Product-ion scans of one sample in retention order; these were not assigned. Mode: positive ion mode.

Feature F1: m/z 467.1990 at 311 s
mzs: [103.0743, 117.0940, 224.1359, 231.1405, 261.1074, 316.8412, 391.1020, 446.8641, 448.8522, 467.1931]
intensities: [100, 55, 48, 80, 48, 51, 49, 63, 51, 85]

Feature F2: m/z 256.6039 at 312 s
mzs: [107.0864, 135.0818, 160.0503, 169.0536, 204.9214, 236.0871, 245.0902, 253.0767, 254.0998, 255.0984]
intensities: [38, 61, 21, 39, 23, 100, 23, 20, 86, 23]

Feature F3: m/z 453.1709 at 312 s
mzs: [80.0531, 89.0609, 89.0818, 117.0948, 151.0874, 177.1106, 189.1040, 231.1372, 435.8427, 453.1679]
intensities: [6, 6, 7, 11, 7, 7, 6, 6, 7, 100]

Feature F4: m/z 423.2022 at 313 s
mzs: [133.0868, 162.1018, 177.1135, 193.7682, 299.1734, 329.1638, 340.1857, 369.8890, 372.1445, 423.1992]
intensities: [9, 10, 8, 8, 9, 8, 7, 9, 11, 100]

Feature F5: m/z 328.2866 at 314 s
mzs: [102.0542, 130.0520, 148.0641, 148.0802, 183.1804, 256.2614, 268.2617, 281.9257, 284.2540, 328.2866]
intensities: [5, 5, 4, 3, 6, 5, 4, 3, 4, 100]

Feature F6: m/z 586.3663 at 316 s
mzs: [89.0611, 103.0758, 117.0914, 147.1037, 161.1183, 175.1323, 249.1753, 583.3535, 583.8889, 586.3607]
intensities: [5, 15, 12, 6, 8, 5, 4, 8, 14, 100]

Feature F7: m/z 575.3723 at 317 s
mzs: [85.0679, 103.0764, 117.0904, 131.1046, 133.0892, 161.1172, 169.0814, 177.1125, 191.1244, 435.2640]
intensities: [24, 56, 100, 40, 35, 57, 24, 42, 35, 24]

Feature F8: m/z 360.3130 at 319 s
mzs: [130.0866, 148.0929, 280.9302, 298.2795, 300.1520, 325.2345, 329.8838, 338.1787, 349.2152, 360.3106]
intensities: [11, 29, 12, 20, 11, 13, 14, 11, 11, 100]

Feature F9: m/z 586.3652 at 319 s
mzs: [89.0588, 103.0749, 133.0876, 147.1001, 175.1307, 313.8411, 469.0490, 583.3604, 583.8779, 586.3616]
intensities: [7, 11, 13, 6, 8, 6, 6, 9, 13, 100]

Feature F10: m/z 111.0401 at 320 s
mzs: [87.0041, 88.0261, 91.0247, 100.0319]
intensities: [57, 51, 72, 100]

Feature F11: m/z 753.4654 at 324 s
mzs: [103.0736, 117.0895, 153.0937, 267.1713, 290.1889, 437.1966, 581.3036, 711.9780, 733.0068, 753.4607]
intensities: [3, 6, 4, 4, 3, 3, 3, 3, 3, 100]

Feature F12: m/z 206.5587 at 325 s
mzs: [105.0336, 123.0804, 160.9889, 164.1202, 165.9937, 170.9567, 188.9719, 195.0436, 197.0115, 197.0896]
intensities: [100, 17, 8, 17, 11, 11, 12, 19, 43, 18]

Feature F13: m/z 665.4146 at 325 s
mzs: [103.0755, 117.0888, 131.1062, 147.1084, 161.1162, 267.1810, 545.7903, 644.7857, 647.7633, 665.4072]
intensities: [11, 8, 5, 10, 8, 7, 6, 6, 4, 100]

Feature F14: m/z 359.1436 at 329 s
mzs: [87.0436, 136.9222, 154.9350, 172.9432, 190.9538, 323.1276, 336.8900, 341.1290, 342.1332, 359.1402]
intensities: [9, 9, 10, 14, 25, 11, 9, 100, 30, 89]

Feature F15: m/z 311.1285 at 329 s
mzs: [99.0236, 142.9410, 143.0769, 188.0804, 214.9301, 233.1587, 255.0698, 272.9020, 307.0991, 311.1241]
intensities: [16, 21, 10, 10, 13, 19, 8, 11, 9, 100]

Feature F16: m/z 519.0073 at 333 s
mzs: [89.0657, 103.0745, 117.0904, 147.0990, 191.1323, 496.2957, 498.4899, 502.2778, 507.4964, 519.0111]
intensities: [49, 32, 74, 24, 56, 31, 36, 25, 100, 25]

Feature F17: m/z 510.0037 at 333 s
mzs: [89.0606, 418.3569, 428.8357, 464.3181, 470.7853, 471.1365, 490.1260, 498.4944, 507.4923, 507.5291]
intensities: [100, 64, 68, 65, 61, 73, 59, 65, 80, 87]

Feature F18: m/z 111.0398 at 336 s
mzs: [87.0032, 88.0247, 92.9462, 99.0131]
intensities: [7, 100, 24, 60]

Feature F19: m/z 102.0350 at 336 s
mzs: [79.0154, 84.9611, 88.0238, 97.0252]
intensities: [9, 100, 55, 31]

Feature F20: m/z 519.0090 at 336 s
mzs: [89.0596, 103.0737, 177.1151, 184.0737, 231.0997, 453.9569, 495.9565, 498.4941, 498.6606, 508.0046]
intensities: [40, 48, 20, 100, 17, 29, 24, 34, 21, 24]

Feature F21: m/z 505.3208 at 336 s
mzs: [89.0612, 103.0756, 117.0919, 133.0857, 147.1032, 161.1159, 283.1938, 452.0035, 503.2943, 505.3196]
intensities: [31, 34, 48, 19, 34, 12, 13, 15, 21, 100]

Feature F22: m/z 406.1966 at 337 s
mzs: [243.1624, 261.0968, 278.1654, 330.1998, 351.7411, 370.8875, 378.8820, 388.1791, 389.1808, 406.1951]
intensities: [5, 6, 5, 5, 5, 7, 5, 52, 6, 100]

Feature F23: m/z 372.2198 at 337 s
mzs: [162.0192, 172.9415, 268.2662, 268.8495, 269.2740, 309.1789, 325.8676, 350.8843, 353.1426, 361.6596]
intensities: [100, 16, 20, 17, 14, 13, 11, 11, 12, 9]

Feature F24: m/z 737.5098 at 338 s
mzs: [89.0679, 93.0704, 406.1846, 611.2096, 641.9026, 645.4246, 666.6460, 733.9537, 734.4609, 737.5015]
intensities: [12, 8, 8, 6, 7, 7, 6, 9, 13, 100]

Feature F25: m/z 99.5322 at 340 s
mzs: [87.0045, 88.0236, 90.9469, 96.0081, 97.0316]
intensities: [19, 100, 13, 22, 4]

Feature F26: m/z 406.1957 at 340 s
mzs: [151.1141, 196.0776, 256.1098, 345.9626, 368.8790, 388.1840, 388.9018, 389.1865, 396.6823, 406.1939]
intensities: [3, 3, 3, 3, 3, 39, 3, 8, 5, 100]

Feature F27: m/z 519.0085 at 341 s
mzs: [104.1123, 158.0865, 184.0733, 437.4245, 498.4857, 503.7737, 507.4920, 507.9996, 513.6949, 516.5020]
intensities: [29, 25, 39, 26, 46, 21, 100, 35, 21, 22]

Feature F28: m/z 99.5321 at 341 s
mzs: [79.0160, 88.0208, 91.0240, 97.0278]
intensities: [82, 100, 78, 86]

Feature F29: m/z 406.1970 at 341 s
mzs: [141.0730, 163.0660, 251.0296, 255.9684, 348.8811, 368.8521, 388.1799, 388.8885, 389.1822, 406.1910]
intensities: [6, 6, 4, 5, 5, 4, 20, 9, 7, 100]

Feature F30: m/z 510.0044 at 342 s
mzs: [320.9173, 362.3754, 379.1457, 417.8496, 447.8210, 498.4931, 498.9943, 503.8879, 507.5027, 507.9976]
intensities: [39, 28, 29, 26, 38, 36, 38, 27, 100, 32]

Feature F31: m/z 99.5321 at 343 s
mzs: [80.9943, 88.0238, 97.0273]
intensities: [21, 100, 55]

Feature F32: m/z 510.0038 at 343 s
mzs: [161.1196, 229.9192, 323.2097, 335.0128, 350.9671, 392.7145, 481.2865, 498.5020, 498.5255, 507.4965]
intensities: [30, 28, 23, 24, 23, 26, 26, 29, 28, 100]

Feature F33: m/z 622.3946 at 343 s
mzs: [103.0748, 117.0921, 177.1108, 269.9403, 432.3109, 479.7996, 619.0521, 619.9045, 620.4009, 622.3891]
intensities: [17, 20, 8, 6, 7, 8, 6, 8, 13, 100]

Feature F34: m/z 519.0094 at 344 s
mzs: [89.0626, 131.0016, 133.0846, 177.1119, 355.7202, 412.2613, 498.4983, 507.4949, 508.0027, 511.0131]
intensities: [41, 25, 33, 27, 25, 25, 52, 100, 34, 26]

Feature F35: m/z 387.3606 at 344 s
mzs: [131.0902, 236.9573, 263.0944, 274.0616, 292.9534, 296.2947, 298.3023, 352.8700, 369.8777, 384.8957]
intensities: [7, 10, 6, 8, 9, 100, 6, 7, 7, 6]

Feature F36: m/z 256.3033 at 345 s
mzs: [135.1165, 213.0843, 215.9205, 225.9279, 233.9350, 239.1487]
intensities: [93, 69, 100, 24, 85, 89]

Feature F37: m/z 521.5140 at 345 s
mzs: [103.0752, 161.1222, 360.2048, 372.8184, 388.8574, 498.4892, 499.0075, 507.4959, 507.9972, 519.0081]
intensities: [27, 23, 22, 23, 24, 47, 25, 100, 36, 25]

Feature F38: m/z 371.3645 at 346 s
mzs: [90.0918, 101.0608, 105.0692, 190.9524, 281.2486, 282.2790, 296.2961, 330.8934, 355.1473, 371.3611]
intensities: [22, 22, 22, 30, 22, 56, 98, 24, 34, 100]

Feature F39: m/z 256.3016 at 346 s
mzs: [172.8092, 175.0951, 179.0970, 195.0639, 199.0979, 211.9024, 233.9417, 237.1313, 256.3013]
intensities: [3, 11, 9, 18, 20, 12, 15, 2, 100]

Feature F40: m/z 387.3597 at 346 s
mzs: [99.9857, 264.8937, 269.2470, 276.8962, 296.2962, 297.3036, 310.1841, 310.9163, 369.8891, 387.3571]
intensities: [27, 31, 29, 25, 92, 40, 35, 42, 39, 100]

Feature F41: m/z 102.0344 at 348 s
mzs: [84.9612, 97.0296, 99.5310]
intensities: [100, 92, 46]

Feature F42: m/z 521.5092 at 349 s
mzs: [117.0915, 205.1470, 213.9585, 233.0706, 233.1414, 498.4803, 507.5028, 507.9970, 510.9956, 512.0008]
intensities: [34, 34, 30, 26, 26, 35, 100, 52, 24, 29]

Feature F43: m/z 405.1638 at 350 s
mzs: [277.0088, 295.0175, 313.2181, 336.8933, 351.1315, 385.1530, 385.1861, 387.1388, 395.4583, 405.1625]
intensities: [10, 7, 7, 8, 29, 11, 8, 10, 13, 100]

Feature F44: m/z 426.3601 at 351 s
mzs: [95.0868, 172.9948, 195.0924, 307.2662, 308.2628, 357.1550, 357.1954, 405.1674, 423.1832, 426.3593]
intensities: [3, 2, 2, 41, 6, 2, 2, 7, 4, 100]

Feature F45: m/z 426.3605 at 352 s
mzs: [147.1230, 289.2503, 307.2639, 308.2651, 340.9002, 406.1605, 423.1674, 424.1801, 424.2400, 426.3577]
intensities: [4, 6, 48, 8, 4, 4, 6, 4, 4, 100]

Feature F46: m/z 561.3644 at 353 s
mzs: [129.0559, 133.0876, 134.0903, 311.0616, 332.3557, 411.7884, 488.3194, 526.7897, 545.5883, 561.3623]
intensities: [5, 7, 4, 4, 4, 4, 4, 4, 4, 100]

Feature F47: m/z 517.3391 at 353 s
mzs: [215.0877, 313.2759, 331.1870, 339.9540, 351.1776, 395.9917, 442.1465, 449.1720, 451.1670, 517.3325]
intensities: [9, 13, 11, 9, 16, 11, 9, 10, 9, 100]

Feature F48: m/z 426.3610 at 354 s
mzs: [151.1526, 307.2628, 308.2675, 310.9087, 343.1368, 387.1552, 388.1494, 398.8528, 423.1698, 426.3580]
intensities: [5, 42, 9, 4, 4, 6, 5, 4, 7, 100]

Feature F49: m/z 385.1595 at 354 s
mzs: [123.1208, 133.0646, 190.9485, 232.1140, 243.1625, 287.1954, 367.1448, 367.1928, 368.1458, 385.1559]
intensities: [32, 44, 39, 31, 50, 29, 98, 30, 65, 100]

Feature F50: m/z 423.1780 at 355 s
mzs: [185.1887, 233.0756, 293.1058, 307.2633, 352.1312, 369.1427, 387.2804, 405.1572, 421.2480, 423.1722]
intensities: [11, 12, 13, 18, 14, 20, 11, 49, 17, 100]

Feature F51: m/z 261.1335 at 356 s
mzs: [172.9778, 183.0921, 184.1011, 201.0889, 239.1545, 243.1704, 245.1054, 248.9371, 259.2890, 261.1311]
intensities: [6, 6, 13, 11, 12, 7, 7, 10, 7, 100]

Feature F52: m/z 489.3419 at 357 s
mzs: [286.0822, 291.1359, 324.3521, 405.1717, 409.8598, 420.7867, 474.3512, 486.2958, 487.3128, 489.3360]
intensities: [14, 12, 13, 11, 14, 15, 11, 18, 14, 100]

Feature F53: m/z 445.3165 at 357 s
mzs: [186.9087, 271.1335, 322.8564, 384.9446, 389.1317, 405.1628, 443.2737, 443.3108, 443.7632, 445.3169]
intensities: [19, 20, 20, 19, 27, 23, 25, 27, 41, 100]

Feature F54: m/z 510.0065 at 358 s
mzs: [146.0811, 229.9223, 340.8585, 395.4818, 415.3316, 498.5030, 498.9877, 503.2788, 507.4989, 508.0020]
intensities: [22, 25, 27, 26, 24, 33, 30, 22, 100, 48]

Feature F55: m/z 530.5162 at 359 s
mzs: [89.0581, 277.2696, 309.2873, 327.8792, 498.4888, 507.4996, 510.0157, 510.5252, 518.8344, 529.0128]
intensities: [59, 57, 92, 67, 60, 100, 56, 54, 62, 58]

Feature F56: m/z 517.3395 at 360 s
mzs: [133.0896, 159.0660, 177.1097, 191.1263, 210.1184, 221.1996, 309.2813, 507.4983, 515.3740, 517.3361]
intensities: [6, 7, 8, 6, 5, 5, 8, 5, 6, 100]

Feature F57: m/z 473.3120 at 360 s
mzs: [89.0595, 133.0870, 248.1221, 251.1043, 348.1511, 388.7849, 396.1889, 429.3400, 470.2650, 473.3080]
intensities: [39, 50, 38, 32, 29, 35, 36, 46, 50, 100]

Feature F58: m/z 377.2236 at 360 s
mzs: [176.0728, 189.1088, 233.1028, 245.0663, 277.1269, 285.1237, 373.0503, 374.9134, 375.1032, 377.2268]
intensities: [32, 34, 39, 29, 55, 45, 31, 32, 32, 100]

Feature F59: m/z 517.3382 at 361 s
mzs: [89.0592, 121.1015, 133.0865, 177.1114, 207.0109, 261.0982, 442.5152, 497.4829, 507.5060, 517.3349]
intensities: [12, 5, 6, 7, 6, 6, 6, 6, 13, 100]

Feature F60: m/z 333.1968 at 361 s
mzs: [101.0208, 136.0042, 234.9458, 286.1424, 289.1428, 293.9221, 295.1898, 311.9920, 331.3448, 333.1958]
intensities: [20, 14, 17, 16, 17, 17, 18, 18, 23, 100]

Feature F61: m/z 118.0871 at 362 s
mzs: [113.7922, 118.0858]
intensities: [4, 100]

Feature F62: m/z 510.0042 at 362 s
mzs: [87.0425, 225.0940, 395.4868, 442.5070, 490.9732, 498.5175, 499.0082, 499.9895, 502.2271, 507.4943]
intensities: [28, 19, 19, 21, 22, 23, 20, 20, 20, 100]

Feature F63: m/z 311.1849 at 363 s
mzs: [163.0136, 227.2024, 245.8985, 276.9354, 282.9133, 289.1628, 293.2310, 293.8954, 294.1130, 309.1391]
intensities: [98, 71, 70, 78, 68, 61, 77, 100, 73, 67]

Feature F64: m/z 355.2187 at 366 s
mzs: [107.0708, 123.1171, 127.1531, 203.1045, 245.2254, 275.2557, 290.8862, 291.9153, 304.9064, 346.6917]
intensities: [100, 26, 21, 14, 15, 31, 15, 17, 18, 29]

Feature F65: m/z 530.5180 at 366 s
mzs: [117.0969, 239.0536, 419.1878, 424.4698, 437.1572, 437.8420, 450.5103, 471.2686, 507.4942, 508.0139]
intensities: [68, 67, 49, 52, 67, 54, 55, 52, 100, 52]

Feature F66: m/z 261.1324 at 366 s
mzs: [151.1036, 175.1188, 179.9391, 184.1032, 185.9075, 214.9313, 259.1415]
intensities: [52, 50, 19, 100, 77, 43, 27]

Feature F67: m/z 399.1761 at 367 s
mzs: [236.8731, 260.9278, 283.2639, 296.3073, 299.1614, 301.2089, 301.2282, 319.2121, 381.1670, 399.1761]
intensities: [5, 4, 100, 5, 5, 4, 6, 5, 7, 31]

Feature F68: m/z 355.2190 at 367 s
mzs: [107.0697, 126.0662, 187.0270, 254.8682, 279.9283, 289.8985, 303.1867, 310.9021, 334.1416, 338.8319]
intensities: [100, 47, 48, 45, 47, 66, 52, 56, 43, 44]

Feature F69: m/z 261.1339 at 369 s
mzs: [204.9151, 232.9659, 261.1307]
intensities: [4, 15, 100]

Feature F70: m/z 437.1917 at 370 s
mzs: [261.1745, 287.1899, 305.1987, 331.2112, 341.2722, 375.2427, 419.1800, 420.1821, 435.2843, 437.1875]
intensities: [7, 5, 7, 8, 5, 19, 34, 7, 6, 100]

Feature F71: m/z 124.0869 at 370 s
mzs: [105.0035, 124.0873]
intensities: [25, 100]

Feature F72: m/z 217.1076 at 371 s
mzs: [198.9719, 203.0592]
intensities: [100, 89]

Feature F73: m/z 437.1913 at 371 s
mzs: [222.9779, 261.1762, 287.1921, 341.2679, 365.1438, 375.2428, 383.1524, 419.1760, 420.1840, 437.1866]
intensities: [9, 10, 6, 8, 10, 9, 13, 53, 14, 100]

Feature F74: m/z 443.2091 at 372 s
mzs: [238.1254, 342.0246, 353.2014, 358.3654, 363.3065, 389.8181, 412.9944, 419.1750, 437.1896, 443.2030]
intensities: [14, 12, 11, 12, 11, 11, 16, 55, 41, 100]

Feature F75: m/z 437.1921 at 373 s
mzs: [259.0053, 277.0016, 349.2278, 365.1437, 366.1477, 371.1635, 383.1553, 419.1765, 420.1770, 437.1903]
intensities: [9, 7, 6, 10, 8, 8, 14, 67, 13, 100]

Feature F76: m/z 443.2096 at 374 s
mzs: [195.1266, 277.0014, 363.3178, 364.3195, 365.1491, 401.1751, 419.1870, 420.1776, 437.2029, 438.1920]
intensities: [26, 24, 100, 38, 24, 30, 60, 29, 24, 43]

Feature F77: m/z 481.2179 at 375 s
mzs: [225.1492, 269.1777, 287.1898, 321.1577, 331.2119, 375.2372, 401.2609, 419.2690, 478.8076, 481.2126]
intensities: [9, 5, 8, 5, 8, 11, 12, 12, 5, 100]

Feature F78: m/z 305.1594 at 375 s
mzs: [245.1087, 252.9099, 253.9466, 254.8950, 262.0736, 274.1592, 303.1784, 305.1587]
intensities: [5, 16, 4, 20, 11, 15, 12, 100]

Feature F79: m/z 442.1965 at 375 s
mzs: [307.2601, 321.1311, 363.3090, 364.3094, 383.1600, 384.0839, 401.1638, 419.1745, 440.3979, 442.1916]
intensities: [15, 16, 100, 15, 16, 14, 18, 41, 15, 47]

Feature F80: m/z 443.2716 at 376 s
mzs: [195.1186, 218.0952, 325.1496, 363.3100, 364.3227, 419.1776, 420.1760, 421.1801, 424.1861, 437.1871]
intensities: [17, 13, 10, 100, 28, 29, 11, 9, 9, 38]

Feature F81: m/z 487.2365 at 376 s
mzs: [183.0800, 317.2083, 365.2379, 367.2833, 387.1925, 407.2697, 407.3361, 485.2067, 485.3203, 487.2307]
intensities: [7, 7, 6, 8, 6, 6, 27, 7, 8, 100]

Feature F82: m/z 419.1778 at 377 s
mzs: [157.0480, 241.1764, 249.0673, 267.8365, 328.8769, 331.9064, 371.8708, 383.1484, 398.8573, 419.1771]
intensities: [10, 10, 10, 10, 13, 11, 13, 14, 15, 100]

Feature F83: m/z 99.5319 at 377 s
mzs: [88.0234, 97.0313, 97.0983]
intensities: [100, 43, 10]

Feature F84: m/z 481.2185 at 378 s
mzs: [137.1290, 225.1499, 243.1673, 246.1655, 283.1796, 287.1891, 401.2601, 402.2661, 419.2667, 481.2168]
intensities: [6, 7, 16, 7, 6, 13, 9, 9, 18, 100]

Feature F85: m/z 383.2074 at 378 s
mzs: [203.1814, 227.0641, 233.0719, 302.0936, 312.1313, 325.2051, 328.1523, 366.8440, 381.1234, 383.2038]
intensities: [23, 17, 22, 28, 20, 17, 20, 26, 14, 100]

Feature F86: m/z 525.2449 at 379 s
mzs: [223.1385, 227.2009, 233.0714, 243.1645, 259.1593, 331.2191, 368.3010, 445.2825, 509.3711, 525.2408]
intensities: [7, 33, 18, 7, 7, 6, 6, 37, 8, 100]

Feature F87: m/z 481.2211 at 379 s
mzs: [133.0866, 226.1533, 227.2035, 266.1716, 302.9973, 442.1680, 464.7891, 465.3441, 472.2028, 481.2193]
intensities: [47, 34, 100, 34, 34, 30, 55, 38, 31, 94]

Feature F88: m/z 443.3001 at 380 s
mzs: [207.0528, 227.1305, 283.2661, 363.3035, 401.1722, 419.1694, 421.1796, 440.7639, 441.2812, 443.3011]
intensities: [8, 9, 8, 13, 16, 11, 8, 20, 8, 100]

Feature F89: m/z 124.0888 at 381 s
mzs: [86.1644, 124.0880]
intensities: [4, 100]

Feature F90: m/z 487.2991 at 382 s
mzs: [177.1085, 239.1466, 315.1695, 333.1870, 407.3396, 408.3412, 409.3492, 413.2346, 434.8555, 485.4820]
intensities: [28, 24, 20, 21, 100, 29, 30, 20, 21, 27]

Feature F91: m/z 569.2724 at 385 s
mzs: [133.0837, 177.1102, 233.0679, 313.3202, 331.2147, 445.2843, 479.8347, 489.3065, 529.4972, 569.2713]
intensities: [40, 28, 20, 16, 27, 20, 18, 23, 16, 100]

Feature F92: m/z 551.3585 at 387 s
mzs: [103.0402, 133.0888, 152.0570, 178.1225, 257.2482, 287.1456, 465.2454, 510.3825, 537.0053, 551.3550]
intensities: [2, 2, 2, 2, 2, 2, 7, 2, 3, 100]

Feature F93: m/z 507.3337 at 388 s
mzs: [193.1595, 292.9134, 299.8330, 311.1911, 381.1825, 410.0236, 434.1713, 454.9518, 498.4886, 507.3308]
intensities: [3, 3, 4, 3, 4, 2, 3, 2, 6, 100]

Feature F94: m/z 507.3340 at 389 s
mzs: [133.0854, 164.0987, 177.1111, 234.8730, 282.2655, 429.3435, 461.7176, 486.0674, 489.5176, 507.3336]
intensities: [26, 8, 16, 9, 8, 11, 8, 8, 10, 100]

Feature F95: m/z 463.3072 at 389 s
mzs: [89.0575, 147.0743, 249.1233, 314.8572, 337.7482, 428.8465, 429.2822, 446.3053, 460.2763, 463.3036]
intensities: [9, 10, 7, 8, 9, 12, 8, 7, 8, 100]

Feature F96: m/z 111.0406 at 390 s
mzs: [79.0171, 87.0031, 88.0218, 91.0284, 98.0291]
intensities: [43, 22, 100, 22, 18]

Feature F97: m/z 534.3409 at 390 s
mzs: [89.0589, 277.1065, 320.1845, 359.1880, 380.2162, 419.2236, 464.8469, 531.3401, 531.4311, 534.3344]
intensities: [32, 29, 20, 16, 18, 16, 16, 16, 18, 100]

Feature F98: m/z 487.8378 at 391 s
mzs: [133.0855, 177.1132, 183.0768, 188.1082, 189.0440, 273.2037, 395.7362, 437.2376, 448.1388, 479.3268]
intensities: [100, 49, 34, 36, 54, 40, 35, 42, 35, 65]

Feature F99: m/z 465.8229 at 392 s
mzs: [89.0589, 166.0796, 210.1157, 275.1480, 283.1736, 327.2027, 349.9087, 457.3031, 463.3175, 464.3064]
intensities: [93, 38, 40, 35, 46, 36, 37, 76, 100, 50]

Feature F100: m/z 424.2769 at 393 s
mzs: [133.0827, 249.0682, 351.2093, 369.2490, 378.2243, 407.3368, 408.3380, 421.7597, 422.2907, 422.7725]
intensities: [38, 41, 37, 42, 48, 76, 58, 100, 40, 73]

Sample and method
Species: Homo sapiens
Acquired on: maXis
Clinical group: healthy
Material: facial skin swab
Method: C18 reverse phase, ESI positive, maXis
Extract: ethanol-water 1:1
Study: Shiseido skin samples
